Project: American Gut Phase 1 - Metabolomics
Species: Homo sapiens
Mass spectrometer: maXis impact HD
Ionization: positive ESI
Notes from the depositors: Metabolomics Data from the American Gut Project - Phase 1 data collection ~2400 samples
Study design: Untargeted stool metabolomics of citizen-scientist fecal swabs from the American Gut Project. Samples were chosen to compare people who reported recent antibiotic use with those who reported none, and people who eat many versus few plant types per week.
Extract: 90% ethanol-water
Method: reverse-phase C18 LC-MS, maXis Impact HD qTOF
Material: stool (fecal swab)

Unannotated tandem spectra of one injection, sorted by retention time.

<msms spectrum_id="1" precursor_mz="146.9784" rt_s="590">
<masses>122.9615 123.9638 124.0563 133.9582 146.9817</masses>
<heights>4 100 3 16 28</heights>
</msms>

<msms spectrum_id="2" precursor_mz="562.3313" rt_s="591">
<masses>193.9126 223.8585 282.2773 283.2958 310.3100 320.9210 390.1428 515.3188 524.2374 559.3801 559.4628 559.5142 560.3760 560.5272</masses>
<heights>13 11 35 12 39 12 16 16 12 100 15 32 37 15</heights>
</msms>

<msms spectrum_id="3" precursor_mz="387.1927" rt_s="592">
<masses>89.0619 95.0825 158.9613 172.0894 283.1556 294.0563 341.2112 342.1974 371.2225 385.2540</masses>
<heights>40 38 19 27 29 24 32 40 35 100</heights>
</msms>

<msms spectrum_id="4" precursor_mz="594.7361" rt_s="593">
<masses>81.0283 101.0918 131.1121 189.1489 279.8864 280.6969 305.1016 359.2101 427.8002 469.2081 487.3405 531.9924 549.3666 594.7375</masses>
<heights>15 18 12 20 12 12 13 14 13 12 12 12 12 100</heights>
</msms>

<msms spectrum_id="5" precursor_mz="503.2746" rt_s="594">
<masses>154.1309 164.1505 203.1295 276.2489 311.1825 324.9565 333.1334 433.3451 443.3462 457.2733 483.3767 486.3549 501.3298 503.2820</masses>
<heights>4 6 4 3 4 4 3 3 7 13 4 5 8 100</heights>
</msms>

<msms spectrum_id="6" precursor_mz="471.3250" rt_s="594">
<masses>179.1312 200.9511 206.1089 212.2355 236.9918 283.1824 307.8245 405.9636 410.8874 468.5401 468.8632 469.2521 469.3531 471.3275</masses>
<heights>4 4 6 4 6 5 4 4 4 4 4 4 7 100</heights>
</msms>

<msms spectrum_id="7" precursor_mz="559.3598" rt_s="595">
<masses>190.9120 204.0778 226.1156 247.1765 279.2313 282.2899 313.1186 373.1028 515.3192 517.2724 556.3574 556.4050 557.3713 557.4100</masses>
<heights>26 26 29 25 25 25 29 27 35 25 56 54 100 37</heights>
</msms>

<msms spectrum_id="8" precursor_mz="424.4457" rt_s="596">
<masses>87.0465 90.9773 183.1161 190.8640 190.9152 195.1203 201.2085 206.1129 220.0989 223.1267 255.0857 255.2294 379.2996 424.4506</masses>
<heights>9 24 14 9 10 13 10 13 10 12 9 7 25 100</heights>
</msms>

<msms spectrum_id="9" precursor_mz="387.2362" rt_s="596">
<masses>82.9425 95.0844 283.1480 292.9853 341.1888 367.1892 385.2519 385.2890</masses>
<heights>40 34 24 40 84 24 100 54</heights>
</msms>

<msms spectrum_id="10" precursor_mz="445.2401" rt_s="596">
<masses>318.1398 341.9989 357.1819 388.2544 399.2382 400.0184 400.2379 400.7217 425.2206 443.3004 443.3279 445.2380</masses>
<heights>3 3 3 4 2 4 3 3 3 12 14 100</heights>
</msms>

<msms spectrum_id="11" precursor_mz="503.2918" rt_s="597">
<masses>182.0726 263.1623 301.1287 308.0988 355.2624 399.2228 433.9925 457.2777 460.9863 498.4102 500.4079 500.4842 500.9825 501.3348</masses>
<heights>28 26 20 34 32 25 26 100 29 22 43 21 24 65</heights>
</msms>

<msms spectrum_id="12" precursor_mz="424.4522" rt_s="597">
<masses>195.1198 196.1311 200.1979 243.0602 297.1341 323.0153 359.0620 379.3041 389.1998 405.3221 407.3403 422.3486 422.4795 424.4537</masses>
<heights>12 6 8 7 6 7 7 6 6 6 10 5 9 100</heights>
</msms>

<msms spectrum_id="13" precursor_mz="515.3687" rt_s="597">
<masses>115.1088 157.1275 190.8963 255.1565 275.0278 285.1748 310.8366 352.7955 373.0081 473.0451 488.3108 489.8209 512.4855 513.3787</masses>
<heights>49 100 51 54 77 62 62 59 67 56 72 74 77 59</heights>
</msms>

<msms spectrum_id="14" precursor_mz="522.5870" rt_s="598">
<masses>87.0518 152.0433 154.0735 171.1146 185.0942 190.8988 246.8771 271.0938 334.1162 384.3794 451.4684 453.2285 479.3195 480.9763</masses>
<heights>40 41 50 29 47 38 42 31 35 30 27 51 100 33</heights>
</msms>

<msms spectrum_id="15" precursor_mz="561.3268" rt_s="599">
<masses>80.9483 113.1450 226.1198 282.2754 310.3061 330.8448 419.0038 515.3135 516.3144 519.9885 558.3710 559.3789 559.5208 561.3311</masses>
<heights>4 4 9 8 7 7 5 6 4 5 6 91 29 100</heights>
</msms>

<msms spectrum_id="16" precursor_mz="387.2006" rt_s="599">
<masses>80.9460 82.9440 89.0586 123.0141 197.2037 341.1915 344.7997 385.2232 385.2643 387.1972</masses>
<heights>7 5 6 8 7 28 4 7 36 100</heights>
</msms>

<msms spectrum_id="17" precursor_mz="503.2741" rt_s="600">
<masses>82.9451 204.1375 260.2040 261.1663 337.0277 343.1908 387.0608 399.2280 400.2309 443.2860 449.1763 457.2696 500.2719 501.3336</masses>
<heights>36 33 26 29 25 36 39 26 59 28 31 91 32 100</heights>
</msms>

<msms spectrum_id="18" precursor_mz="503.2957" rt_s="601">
<masses>123.0783 197.1321 295.0957 388.8172 399.2346 457.2675 457.9650 458.2662 469.6785 474.7285 500.3728 501.2800 501.3347</masses>
<heights>62 55 100 36 74 94 34 60 91 74 40 62 34</heights>
</msms>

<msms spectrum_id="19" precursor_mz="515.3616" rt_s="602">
<masses>133.8368 140.0716 208.9138 276.1076 288.9461 309.1592 312.1696 331.0869 449.3221 469.3585 508.3475 512.3713 513.3922 515.3549</masses>
<heights>6 7 7 7 5 6 5 8 6 6 10 9 7 100</heights>
</msms>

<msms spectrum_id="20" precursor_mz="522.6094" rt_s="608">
<masses>87.0438 100.0264 155.0675 188.9097 189.1127 203.1776 227.1399 288.9464 312.1326 322.3965 353.1854 479.3333 480.3253 509.3702</masses>
<heights>33 45 42 33 36 37 33 40 33 36 45 100 36 36</heights>
</msms>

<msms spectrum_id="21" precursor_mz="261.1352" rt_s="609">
<masses>90.9715 138.0913 259.1198</masses>
<heights>66 100 63</heights>
</msms>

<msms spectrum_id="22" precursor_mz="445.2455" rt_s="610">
<masses>149.1258 233.0615 341.2002 348.0051 351.1517 366.1334 399.2083 441.2253 443.2614 443.3004 443.3414 445.2415</masses>
<heights>3 4 3 3 2 3 2 3 6 12 13 100</heights>
</msms>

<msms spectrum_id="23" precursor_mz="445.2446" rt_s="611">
<masses>90.9781 242.8530 345.0306 399.2339 401.0012 443.2569 443.3323 445.2414</masses>
<heights>6 7 6 8 4 5 22 100</heights>
</msms>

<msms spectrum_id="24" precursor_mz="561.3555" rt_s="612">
<masses>165.9256 209.7634 223.0621 226.9577 256.0382 265.2535 282.2794 310.3057 327.3490 457.2680 515.3196 516.3091 559.3813 559.5182</masses>
<heights>3 5 3 7 4 4 5 4 4 4 7 5 100 17</heights>
</msms>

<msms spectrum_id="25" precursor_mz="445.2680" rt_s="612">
<masses>82.9325 275.8766 341.1730 341.2036 399.0724 399.2317 439.1240 443.2993</masses>
<heights>20 16 23 27 11 34 24 100</heights>
</msms>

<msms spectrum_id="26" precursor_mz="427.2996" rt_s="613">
<masses>85.0992 90.9782 117.9569 190.0448 190.9642 207.8941 259.1371 260.1400 378.9388 386.2325 424.4460 425.1817 427.3036</masses>
<heights>8 9 8 6 8 6 12 10 6 8 5 9 100</heights>
</msms>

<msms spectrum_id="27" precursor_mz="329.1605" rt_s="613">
<masses>87.0443 90.9640 191.9086 222.8614 253.9060 258.8822 259.1237 263.8895 283.1543 327.1700 327.2118 327.3431 329.1583</masses>
<heights>8 5 8 9 7 10 6 16 6 8 8 9 100</heights>
</msms>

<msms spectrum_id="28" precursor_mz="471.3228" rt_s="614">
<masses>179.0915 203.1843 213.1956 216.8983 245.1214 352.3258 413.2613 417.7165 424.3569 430.2171 450.8521 468.5353 469.2967 469.3296</masses>
<heights>66 66 68 100 66 63 74 76 63 92 100 68 92 84</heights>
</msms>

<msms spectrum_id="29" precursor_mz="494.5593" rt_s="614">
<masses>80.9770 84.0890 98.9788 288.8354 303.0767 329.0838 373.2814 435.2437 451.1715 453.3453 489.8185 492.1090 493.0335 494.5659</masses>
<heights>6 4 5 6 4 6 4 6 5 6 12 5 4 100</heights>
</msms>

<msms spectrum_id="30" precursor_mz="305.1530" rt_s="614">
<masses>127.1116 140.8803 145.0909 172.1176 178.1649 198.0952 287.1766 305.1534</masses>
<heights>6 7 5 10 10 5 8 100</heights>
</msms>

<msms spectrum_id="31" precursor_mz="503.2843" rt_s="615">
<masses>115.9576 135.1125 168.0819 191.0379 266.1247 282.2706 302.2845 377.1568 400.2353 457.2826 501.0938 501.3708 501.4096 503.2849</masses>
<heights>5 6 8 6 5 8 5 8 6 9 5 20 5 100</heights>
</msms>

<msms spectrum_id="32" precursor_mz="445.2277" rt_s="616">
<masses>82.9452 189.0362 227.2056 327.2014 341.1977 353.2307 399.2342 400.2495 443.1660 443.2954 443.3365</masses>
<heights>30 16 23 21 49 11 54 18 18 100 66</heights>
</msms>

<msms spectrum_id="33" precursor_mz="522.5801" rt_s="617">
<masses>89.0581 177.1096 229.1359 241.2228 283.2561 311.1261 327.2010 330.8416 424.8925 463.1581 479.3144 497.3056 519.3181 520.5086</masses>
<heights>52 63 54 63 58 71 54 50 56 60 100 60 63 58</heights>
</msms>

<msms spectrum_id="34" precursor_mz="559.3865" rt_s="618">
<masses>87.0439 203.1345 261.1703 281.2470 299.1453 338.8286 505.4948 508.7900 515.3126 516.2008 556.3488 556.4125 557.3726 557.4430</masses>
<heights>100 40 31 29 31 31 33 32 72 29 64 60 100 48</heights>
</msms>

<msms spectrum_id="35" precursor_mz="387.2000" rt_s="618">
<masses>82.9452 133.0828 149.1239 179.0969 189.0106 216.9291 340.3416 341.1917 342.1961 343.1966 371.2352 385.2010 385.2650 387.2007</masses>
<heights>5 8 3 5 4 4 4 14 6 3 6 6 12 100</heights>
</msms>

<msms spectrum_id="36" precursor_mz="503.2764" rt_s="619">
<masses>198.1245 284.3383 336.9601 339.0237 399.2379 401.2520 457.2809 483.3599 501.0639 501.2845 501.3510 501.3956</masses>
<heights>33 29 45 33 36 79 55 42 26 33 100 41</heights>
</msms>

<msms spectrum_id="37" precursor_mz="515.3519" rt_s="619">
<masses>78.0402 137.0637 186.0193 284.2701 291.2000 337.8062 342.7715 364.1502 365.1892 424.2818 450.2039 469.3154 513.3641 515.3585</masses>
<heights>9 9 10 7 8 6 6 7 12 8 6 10 7 100</heights>
</msms>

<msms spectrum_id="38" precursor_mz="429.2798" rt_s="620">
<masses>83.0862 115.0736 118.0894 177.0868 191.1025 207.1041 223.1163 227.1258 261.1603 274.0307 427.1834 427.2279 427.2982 429.2814</masses>
<heights>7 9 7 10 8 9 11 9 8 8 6 7 100 57</heights>
</msms>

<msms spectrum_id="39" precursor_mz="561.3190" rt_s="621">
<masses>162.9916 200.1025 226.9523 341.1149 412.2821 457.2765 515.3145 519.0269 521.0062 559.2943 559.3792 559.4528 559.5187 561.3265</masses>
<heights>6 5 10 6 5 7 7 4 6 5 88 5 38 100</heights>
</msms>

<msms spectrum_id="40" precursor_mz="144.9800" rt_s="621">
<masses>121.9666 123.9638 131.9604 133.9608 144.9804</masses>
<heights>100 6 13 4 45</heights>
</msms>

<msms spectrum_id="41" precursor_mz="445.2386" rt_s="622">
<masses>133.9767 208.9464 230.9886 269.0511 353.1930 355.1980 399.2344 404.9654 438.9802 442.2917 443.2841 445.2416</masses>
<heights>7 6 5 5 6 5 18 4 5 7 20 100</heights>
</msms>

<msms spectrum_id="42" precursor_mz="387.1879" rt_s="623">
<masses>90.9748 133.9715 205.1348 236.1982 260.1295 338.9889 341.2018 371.2161 385.1380 385.1623 385.2544 385.2939</masses>
<heights>13 17 18 16 10 12 30 12 12 17 100 42</heights>
</msms>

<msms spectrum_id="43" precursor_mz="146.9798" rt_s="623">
<masses>123.9648 133.9571 146.9798</masses>
<heights>100 10 31</heights>
</msms>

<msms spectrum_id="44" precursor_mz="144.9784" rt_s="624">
<masses>103.9333 121.9656 131.9626 144.9823</masses>
<heights>4 100 22 39</heights>
</msms>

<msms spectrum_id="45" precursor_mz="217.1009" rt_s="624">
<masses>120.9847 153.9368 169.9485 194.9618 200.2033</masses>
<heights>59 69 62 46 100</heights>
</msms>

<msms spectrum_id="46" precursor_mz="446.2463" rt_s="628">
<masses>90.9753 107.9656 140.0462 158.9545 391.2166 399.1409 399.2339 399.7921 400.2395 428.1884 443.3033 444.1170 444.2447 444.3326</masses>
<heights>41 41 46 37 50 51 98 43 49 53 100 31 37 65</heights>
</msms>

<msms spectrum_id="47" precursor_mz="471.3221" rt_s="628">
<masses>83.0855 140.9750 156.0936 161.0279 237.1246 253.0348 298.9122 369.2297 428.3127 468.3209 468.5320 468.9520 469.2127 469.5398</masses>
<heights>44 37 37 59 37 37 36 37 37 39 100 78 42 39</heights>
</msms>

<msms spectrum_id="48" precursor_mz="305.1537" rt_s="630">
<masses>244.8757 287.9083 303.1138 305.1573</masses>
<heights>10 5 6 100</heights>
</msms>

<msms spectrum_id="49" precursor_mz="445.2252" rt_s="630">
<masses>80.9483 172.9805 243.1176 258.9201 295.1881 341.1918 344.0607 355.1897 383.1910 399.2313 401.2260 443.2271 443.2973 443.3395</masses>
<heights>23 20 16 19 17 23 13 13 15 86 13 17 72 100</heights>
</msms>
